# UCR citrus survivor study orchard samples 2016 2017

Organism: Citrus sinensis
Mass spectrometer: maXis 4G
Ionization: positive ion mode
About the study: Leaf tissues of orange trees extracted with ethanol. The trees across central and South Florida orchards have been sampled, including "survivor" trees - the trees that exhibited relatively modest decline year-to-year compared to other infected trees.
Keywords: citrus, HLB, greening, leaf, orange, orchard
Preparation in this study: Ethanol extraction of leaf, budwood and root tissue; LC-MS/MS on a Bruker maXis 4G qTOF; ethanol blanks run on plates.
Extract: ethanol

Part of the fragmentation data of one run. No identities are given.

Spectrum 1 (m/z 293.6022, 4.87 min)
- HIGH (40-100%): 282.0950
- MID (10-40%): 150.1240	207.0862	273.0936
- LOW (0-10%): 105.0290	154.0093	160.9942	183.0939	185.1036	187.1500	203.0645	217.0014	225.0753	247.0805	263.2819	279.0349	283.1453	285.1479

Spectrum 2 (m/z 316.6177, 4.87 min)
- HIGH (40-100%): 282.0948
- MID (10-40%): 149.0603	294.1068
- LOW (0-10%): 161.0588	187.0722	189.0758	197.0948	199.0884	200.0755	224.0942	229.1004	268.0995	273.0869	283.0897	284.8275	285.0986	291.1011	296.1018

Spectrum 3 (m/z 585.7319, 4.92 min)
- HIGH (40-100%): 585.7337
- MID (10-40%): 130.0664
- LOW (0-10%): 129.1039	159.0935	170.0613	181.9442	190.1171	341.1483	450.1644	492.6751	514.7155	521.2234	529.6942	540.7258	543.2224	572.2299	577.7501	579.2540

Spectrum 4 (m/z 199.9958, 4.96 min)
- HIGH (40-100%): 174.9703	175.9731	199.9985
- MID (10-40%): 125.0026	176.0123	176.0424	176.9819	177.9719	184.9650	197.0484
- LOW (0-10%): 84.9587	106.9898	136.0591	138.9737	159.9456	175.9495	192.9970	195.9757

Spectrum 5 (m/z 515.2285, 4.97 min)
- HIGH (40-100%): 515.2275
- MID (10-40%): 161.0579	187.0783	191.0757	205.0479	213.0876	291.1863	305.1531	307.1364	349.1837	353.1413	375.2028	393.2057	394.2164	421.0102	439.0513	452.8969	469.2252

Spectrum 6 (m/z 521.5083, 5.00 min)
- HIGH (40-100%): 498.4895	507.4981
- MID (10-40%): 168.9806	244.0651	340.9960	395.4768	408.3421	429.6543	455.8853	462.2951	463.1698	467.7664	475.0718	498.6699	506.8405	511.9820	517.0063	519.5219

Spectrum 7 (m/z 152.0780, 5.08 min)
- HIGH (40-100%): 128.0188	129.0638	138.0685	152.0791
- MID (10-40%): 76.9291	108.0370	127.8418	127.9795	133.9205	135.0984	136.1020	138.0184	139.9151	140.9725	141.0586	141.0739

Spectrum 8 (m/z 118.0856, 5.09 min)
- HIGH (40-100%): 118.0841
- MID (10-40%): 100.1159	107.5157

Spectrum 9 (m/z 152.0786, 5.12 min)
- HIGH (40-100%): 97.9897	124.0558	135.0582	138.0669	142.0638	150.0763	152.0766
- MID (10-40%): 84.9529	114.0379	124.0185	129.0618	132.0392	133.0553	134.0121	135.1040	138.0104	146.0911	147.0284

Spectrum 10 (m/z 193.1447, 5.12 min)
- HIGH (40-100%): 83.0718
- MID (10-40%): 84.0784	100.0756	135.0432	138.1250	170.0372	171.0967
- LOW (0-10%): 85.0631	85.0822	110.0081	129.0623	132.9776	134.1495	154.9618	172.9886	175.0488	179.0582	187.0550

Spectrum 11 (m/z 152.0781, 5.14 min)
- HIGH (40-100%): 129.0625	138.0675	152.0769
- MID (10-40%): 109.0065	118.0538	127.0079	129.0193	129.9551	130.0145	132.0387	133.0939	135.1597	138.0200	141.0503	141.0722	150.0808
- LOW (0-10%): 134.0599	136.9939

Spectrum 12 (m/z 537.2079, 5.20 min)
- HIGH (40-100%): 537.2039
- MID (10-40%): 146.0846	154.9817	161.1299	259.0974	350.8643	395.4882	404.4620	416.8592	422.8752	430.0005	448.8602	457.5332	468.9895	480.8434	488.1589	507.4968	521.5048

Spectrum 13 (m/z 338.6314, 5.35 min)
- HIGH (40-100%): 98.9757	116.9842	134.9954	140.0023	158.0103	176.0222	234.0910	243.0980	273.1080	337.1032
- MID (10-40%): 135.0808	153.0099	216.1148	225.0839	229.0964	252.1035	265.0913	282.1102

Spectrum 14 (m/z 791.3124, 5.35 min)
- HIGH (40-100%): 791.3146
- MID (10-40%): 161.0573	393.2076	449.1591	467.1804	468.1770	471.2399	485.1891	512.1971	537.2131	769.3177	769.8234
- LOW (0-10%): 411.2185	453.2283	486.1921	512.7157	538.2088	545.2034

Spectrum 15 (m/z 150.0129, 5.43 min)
- HIGH (40-100%): 150.0137
- LOW (0-10%): 105.0366	106.9677	119.0258	121.9821	122.0205	127.0017	127.0130	128.0136	131.0169	131.9277	132.0006	135.0973	136.9915	137.9992	143.9945	144.9864	146.0330

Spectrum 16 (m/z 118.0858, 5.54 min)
- HIGH (40-100%): 118.0857
- MID (10-40%): 107.1144

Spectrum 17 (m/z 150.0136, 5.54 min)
- HIGH (40-100%): 150.0132
- MID (10-40%): 80.9899	97.9910	105.0187	109.1057	118.9822	122.0220	126.0160	135.0986	146.0316
- LOW (0-10%): 99.0096

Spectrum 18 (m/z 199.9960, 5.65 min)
- HIGH (40-100%): 199.9965
- MID (10-40%): 140.9565	158.0017	158.9695	176.9822
- LOW (0-10%): 145.9428	149.0101	172.8735	174.0675	175.9703	176.0018	180.9489	194.9885	197.9719

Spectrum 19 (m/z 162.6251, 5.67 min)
- HIGH (40-100%): 85.1090	104.8564	119.0603	127.0799	141.0969	142.9842	147.9863	149.1097	156.9898
- MID (10-40%): 125.9638	136.0645	147.0883	148.1117	150.1133

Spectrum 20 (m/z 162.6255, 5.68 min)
- HIGH (40-100%): 97.9909	118.0531	118.0730	127.0819	139.0219	141.1013	143.9976	147.0905	148.0912

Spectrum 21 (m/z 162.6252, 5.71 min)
- HIGH (40-100%): 122.0785	127.0316	131.0613	134.0949	140.0810	141.0791	145.0671	147.0703	147.0937	148.1062	151.9905

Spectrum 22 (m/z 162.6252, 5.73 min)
- HIGH (40-100%): 128.0485	128.0707	133.9777	139.9826	144.9980
- MID (10-40%): 131.0616

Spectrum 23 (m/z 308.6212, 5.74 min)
- HIGH (40-100%): 234.0895	243.0946
- MID (10-40%): 187.0958	195.0697	206.0484	213.0761	234.0615	236.0833	237.0945	238.1032	252.1015	255.1061	256.0849	261.1246	274.0975	283.0596	292.1124	301.0733

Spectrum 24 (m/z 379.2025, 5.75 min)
- HIGH (40-100%): 379.1998
- MID (10-40%): 120.0429	142.0878	154.0202	159.0901	160.1171	196.0739	212.9205	274.8919	275.1071	291.9676	333.1611	337.0630	338.1884	347.9258	354.0856	370.9569
- LOW (0-10%): 146.0617

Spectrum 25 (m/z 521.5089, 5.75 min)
- HIGH (40-100%): 477.1896	478.1937
- MID (10-40%): 342.9236	406.1114	498.9900	507.4919
- LOW (0-10%): 250.1028	287.9777	299.0484	372.2683	410.2010	415.8290	433.1994	453.0459	472.0251	479.1911	495.1968	516.9951

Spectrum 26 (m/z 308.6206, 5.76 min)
- HIGH (40-100%): 234.0896	243.0952	274.0962
- MID (10-40%): 93.0680	163.0646	187.0322	191.0570	204.0638	213.0465	222.0744	229.1010	244.0993	252.1026	256.0874	260.1106	264.1021	265.0916	286.1040

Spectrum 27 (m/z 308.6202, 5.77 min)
- HIGH (40-100%): 234.0906	243.0956	252.1047
- MID (10-40%): 95.0470	171.0802	173.0225	201.0736	222.0770	223.0694	228.0892	229.0959	253.0388	255.0918	256.0888	265.0921	274.0936	288.1103	291.0884

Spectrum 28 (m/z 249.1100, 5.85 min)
- HIGH (40-100%): 249.1085
- LOW (0-10%): 130.1272	133.9709	156.9732	168.0458	173.9348	184.9536	207.0069	210.9908	211.9874	220.9222	223.9717	227.0343	235.9474

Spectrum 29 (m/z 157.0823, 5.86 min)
- HIGH (40-100%): 142.9820	157.0825
- MID (10-40%): 106.9906	117.9360	133.9759	141.0909	146.9628
- LOW (0-10%): 74.9304	145.0017	151.9787

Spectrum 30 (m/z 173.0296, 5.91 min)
- HIGH (40-100%): 150.0144
- MID (10-40%): 122.0176	125.9626	131.9999	133.9680	149.9443	154.9624	157.0086	161.0922
- LOW (0-10%): 130.0701	143.9966	149.0183	149.8762	152.0974	155.0818

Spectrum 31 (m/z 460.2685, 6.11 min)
- HIGH (40-100%): 119.0841	415.2079
- MID (10-40%): 135.0787	136.0860	281.1341	416.2052	460.2673
- LOW (0-10%): 83.0471	87.0361	102.8932	257.0880	314.9975	325.1073	333.1254	367.1497	396.8522	410.8575	417.2136

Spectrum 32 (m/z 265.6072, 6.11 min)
- HIGH (40-100%): 245.0941	254.0986
- MID (10-40%): 129.0265	135.0791	147.0356	148.0323	168.0150	169.0531	178.0260	178.0529	233.9338	236.0766	253.0861
- LOW (0-10%): 158.9971	165.0109	216.9877	241.9725	253.9141

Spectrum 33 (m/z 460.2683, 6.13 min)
- HIGH (40-100%): 119.0848	415.2079	460.2674
- MID (10-40%): 135.0766	281.1381	416.2215	417.2111	458.1784
- LOW (0-10%): 136.0844	191.0518	309.9449	355.1591	362.2054	376.1219	406.0593	420.9219	453.1622	458.3205

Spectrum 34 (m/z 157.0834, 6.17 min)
- HIGH (40-100%): 157.0816
- MID (10-40%): 141.0855	142.0373	142.9820
- LOW (0-10%): 133.9773

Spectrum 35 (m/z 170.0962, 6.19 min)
- HIGH (40-100%): 148.0175	170.0963
- MID (10-40%): 130.0063	150.0256	166.0020
- LOW (0-10%): 86.9552	106.9922	116.9853	153.1118

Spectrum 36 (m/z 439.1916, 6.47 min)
- HIGH (40-100%): 439.1925
- MID (10-40%): 437.1925
- LOW (0-10%): 270.0918	310.9185	312.0501	312.9079	336.1539	347.1284	351.8340	353.1573	361.1447	362.1558	394.1963	395.8593	409.1593	414.1635	426.8537	426.9241

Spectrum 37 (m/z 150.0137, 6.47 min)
- HIGH (40-100%): 150.0160
- MID (10-40%): 80.9978	146.0257
- LOW (0-10%): 99.0016	105.0320	110.0080	110.0702	115.9589	122.0220	127.0075	128.0187	133.0035	144.9758

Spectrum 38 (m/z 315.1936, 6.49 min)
- HIGH (40-100%): 149.0599	315.1895
- MID (10-40%): 86.0695	188.0446	241.1404	253.0138	265.9578	272.8866	280.8847	291.8965	296.1355
- LOW (0-10%): 221.9205	234.8883	257.0862	263.1414	277.2445	290.9620	298.9230

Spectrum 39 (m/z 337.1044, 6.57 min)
- HIGH (40-100%): 337.1033
- MID (10-40%): 218.1361	275.9056	294.9024	299.9090	303.9193	306.8798	309.8421	312.9101	334.1574	335.2221	335.2715
- LOW (0-10%): 97.1020	175.0374	207.1378	238.0775	252.9352	298.1899

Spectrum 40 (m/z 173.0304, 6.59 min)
- HIGH (40-100%): 150.0141
- MID (10-40%): 117.0374	132.0015	149.9435	154.9660
- LOW (0-10%): 106.9593	115.9548	131.9279	143.0230	143.9931	145.0231	148.9765	149.9849	151.9433	167.9480	168.0188	169.9835

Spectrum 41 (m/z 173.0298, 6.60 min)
- HIGH (40-100%): 150.0157
- MID (10-40%): 131.9313	132.0032	149.0259	170.0381
- LOW (0-10%): 88.0148	97.9828	113.0937	125.9890	149.9389	155.1041	156.9737	167.9333

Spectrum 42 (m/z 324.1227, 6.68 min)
- HIGH (40-100%): 294.0754	324.1261
- MID (10-40%): 81.0700	251.0793	251.9207	289.8596	295.0746
- LOW (0-10%): 164.1484	183.0175	197.0268	219.0739	227.0254	233.9797	243.0870	264.8973	291.0871	313.0124	314.8483

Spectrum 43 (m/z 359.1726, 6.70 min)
- HIGH (40-100%): 359.1746
- MID (10-40%): 95.0848	156.0330	205.0490	206.9348	228.0550	237.0630	238.9434	268.1425	269.9172	278.9189	292.9097	317.1501	337.0616	348.8930	349.7383	353.1617
- LOW (0-10%): 307.0053

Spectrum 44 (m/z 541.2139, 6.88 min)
- HIGH (40-100%): 541.2115
- MID (10-40%): 498.4899	507.4964	510.0019	538.3086
- LOW (0-10%): 342.9165	395.4775	425.3488	442.9939	451.4872	463.1624	464.1778	507.9060	507.9931	511.0714	519.0075	519.4913	539.3054

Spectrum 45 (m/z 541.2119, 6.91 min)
- HIGH (40-100%): 541.2173
- MID (10-40%): 347.1191	453.9459	498.4909	507.5025	510.0081	538.2871
- LOW (0-10%): 175.9882	188.8605	359.7889	386.4777	442.4797	452.4980	464.8792	493.2000	499.0002	502.9530	539.3154

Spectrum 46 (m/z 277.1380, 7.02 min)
- HIGH (40-100%): 277.1392
- MID (10-40%): 79.0549
- LOW (0-10%): 83.0876	87.0298	91.0559	101.0046	105.0443	119.0162	136.0098	147.0314	149.0114	156.0437	187.1508	230.0005	234.9520	240.0993	257.9620	275.2801

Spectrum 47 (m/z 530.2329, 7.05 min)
- HIGH (40-100%): 530.2350
- LOW (0-10%): 121.1004	127.0229	204.7586	261.2228	335.1415	336.1411	353.2694	379.3043	412.1933	427.1729	427.1984	428.1898	437.1765	438.1719	452.1819	453.1970	474.1801

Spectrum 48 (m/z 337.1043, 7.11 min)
- HIGH (40-100%): 337.0997
- MID (10-40%): 255.8837
- LOW (0-10%): 85.1029	110.1067	219.0880	228.8730	229.0902	234.9473	237.9285	259.8686	291.9866	296.9244	301.2153	308.9085	312.9287	314.9382	319.1011	319.2686

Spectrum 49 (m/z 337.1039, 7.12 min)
- HIGH (40-100%): 98.9855	162.9199	188.1561	208.9095	256.8802	270.8571	273.2173	288.8883	292.9044	295.9134	305.3814	307.8958	309.9032	312.9220	319.9630	322.9599	335.1768
- MID (10-40%): 292.9485

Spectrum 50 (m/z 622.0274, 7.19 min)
- HIGH (40-100%): 622.0270
- MID (10-40%): 410.3570	598.7010
- LOW (0-10%): 89.0575	109.0264	227.9197	371.9804	379.8398	436.1759	439.9203	457.9740	480.7703	508.8080	521.3453	543.0711	600.9058	616.0722	619.4203

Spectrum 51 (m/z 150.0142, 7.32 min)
- HIGH (40-100%): 150.0159
- LOW (0-10%): 119.0748	132.0007

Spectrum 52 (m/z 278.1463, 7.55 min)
- HIGH (40-100%): 278.1475
- MID (10-40%): 134.9423	149.0079	156.0376	179.0230	189.0108	195.0190	196.0118	204.9525	207.0127	209.0336	212.9577	220.9308	221.0351	234.9613	253.9652
- LOW (0-10%): 82.9483	147.0392

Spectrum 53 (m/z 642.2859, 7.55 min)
- HIGH (40-100%): 642.2861
- MID (10-40%): 542.2370
- LOW (0-10%): 292.9468	325.9613	452.1845	456.9020	466.1896	493.1985	508.7458	528.2195	529.2357	530.2250	543.2326	561.3740	568.2456	572.2629	576.7646	584.2402

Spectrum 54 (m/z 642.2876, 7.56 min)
- HIGH (40-100%): 642.2867
- LOW (0-10%): 188.1063	390.8270	390.8867	450.1735	451.5060	491.1872	491.2022	528.2174	529.2267	530.2285	542.2326	543.2385	544.7735	568.2494	569.2643	570.2417	576.7596

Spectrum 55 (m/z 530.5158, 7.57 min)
- HIGH (40-100%): 336.3499	360.1894	361.1435	391.3627	396.8317	441.3300	453.6545	486.0489	489.8456	506.1075	506.8139
- MID (10-40%): 97.9857	175.1524	343.6813	354.3403	386.8401	436.4014	442.8403

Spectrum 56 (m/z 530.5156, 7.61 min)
- HIGH (40-100%): 268.9237	283.2072	291.2336	320.8958	326.9129	375.8666	405.1555	410.8750	411.9682	419.1796	421.1700	430.8622	437.1934	480.0086	483.2096	491.2817	501.5033	518.9832

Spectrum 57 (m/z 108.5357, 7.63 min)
- HIGH (40-100%): 87.0035	96.0098	97.9207
- MID (10-40%): 97.0165

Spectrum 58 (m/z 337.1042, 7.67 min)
- HIGH (40-100%): 337.1035
- MID (10-40%): 152.9431	270.8069	291.8798	299.9012	308.9102	330.9487	335.2236
- LOW (0-10%): 168.9998	200.9763	231.9484	239.1391	269.9161	276.9009	287.7794	288.8821	294.8917	307.8888

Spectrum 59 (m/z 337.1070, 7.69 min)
- HIGH (40-100%): 337.1041
- LOW (0-10%): 109.0211	219.0704	250.9433	269.9191	272.8519	272.9109	286.9044	290.8938	292.9016	294.8959	296.8872	296.9104	307.2203	309.0461	311.8865	320.8817	331.2109

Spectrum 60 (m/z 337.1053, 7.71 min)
- HIGH (40-100%): 337.1064
- MID (10-40%): 279.0386	323.0320
- LOW (0-10%): 79.0551	80.9444	268.0591	269.9269	276.9076	300.2476	308.9019	309.2717	310.9565	312.2218	317.9109	326.8278	326.9411	334.8084

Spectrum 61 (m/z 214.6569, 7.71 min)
- HIGH (40-100%): 84.9624	136.1210	140.0885	143.9965	149.9430	174.1317	182.0463	193.1253	196.0658	212.0674	213.0699
- MID (10-40%): 88.9502	187.9955	213.1380

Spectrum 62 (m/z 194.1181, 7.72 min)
- HIGH (40-100%): 194.1182
- MID (10-40%): 95.0487	136.0437	151.9769	161.9595	167.9767	170.0343	176.9379	178.9964	181.1177
- LOW (0-10%): 153.0481	166.1068	179.0485

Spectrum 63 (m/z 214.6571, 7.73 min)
- HIGH (40-100%): 84.9581	89.8857	140.0974	143.9974	175.0977	179.1117	179.9648	180.0752	193.1289	194.0583	200.0438	201.1034	202.0821	206.7925	213.1092
- MID (10-40%): 95.0880	174.9773	202.9542

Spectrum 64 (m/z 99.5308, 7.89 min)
- HIGH (40-100%): 80.9745	87.0055	88.0050	97.0278

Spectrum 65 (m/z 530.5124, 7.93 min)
- HIGH (40-100%): 166.0569	258.1102	259.7630	268.0876	349.1422	359.1148	360.1367	366.8626	422.7919	428.8223	430.6691	432.2616	452.1816	484.2967	486.7669	493.2073	511.0141	520.7814

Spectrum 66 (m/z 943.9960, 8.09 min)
- HIGH (40-100%): 943.9900
- MID (10-40%): 660.6785	863.9761	881.3561
- LOW (0-10%): 313.1649	485.2573	561.3795	639.7138	647.6807	659.2059	683.7029	757.0490	760.1241	788.6772	793.9838	816.8478	823.7383	888.6691

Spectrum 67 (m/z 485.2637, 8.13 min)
- HIGH (40-100%): 148.9943	149.1295	328.1599	337.2697	337.8879	386.8554	394.2770	395.2165	400.0870	407.8567	410.6629	411.8345	414.8372	416.1900	418.2263	424.9356	432.9632	440.9962

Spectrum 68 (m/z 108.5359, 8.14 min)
- HIGH (40-100%): 96.0073	96.1149
- MID (10-40%): 87.0061	98.9445	106.0116

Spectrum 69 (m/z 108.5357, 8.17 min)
- HIGH (40-100%): 98.5113
- MID (10-40%): 87.0032	89.5086	97.5178

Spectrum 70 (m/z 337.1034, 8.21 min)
- HIGH (40-100%): 337.1038
- MID (10-40%): 306.9103
- LOW (0-10%): 83.0231	136.9195	209.1525	226.9708	258.8994	265.1247	269.9170	294.0060	296.8380	299.9352	319.1978	334.8320	335.1632

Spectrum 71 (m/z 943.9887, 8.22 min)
- HIGH (40-100%): 943.9999
- MID (10-40%): 249.9070	382.9401	486.2752	498.9672	603.1051	797.6629	819.0528	830.1254	856.7337
- LOW (0-10%): 327.9932	631.3444	653.7108	703.5323	714.5375	745.6082	817.1924	871.0159

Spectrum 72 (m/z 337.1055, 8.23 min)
- HIGH (40-100%): 337.1031
- MID (10-40%): 182.9715	200.0693	246.1288	253.0196	268.8892	286.1017	290.8945
- LOW (0-10%): 81.0687	252.8795	256.9297	268.1664	291.9005	303.6765	312.8546	312.9108	318.7025	330.9221

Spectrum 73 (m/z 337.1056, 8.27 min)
- HIGH (40-100%): 337.1019
- MID (10-40%): 135.0082	176.0398	221.1795	223.1167	263.8785	272.9006	274.9027	282.9138	288.0242	288.9231	291.1861	292.0634	301.9110	323.9202	326.9156	333.3762
- LOW (0-10%): 305.0787

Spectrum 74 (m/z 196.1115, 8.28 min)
- HIGH (40-100%): 196.1123
- MID (10-40%): 95.0861	107.0839	121.1047	134.0854	142.0711	149.0121	149.1306	159.1115	167.0222	170.0448	172.9742	174.9702	179.0543	182.0472	184.0374	192.9842	193.0599
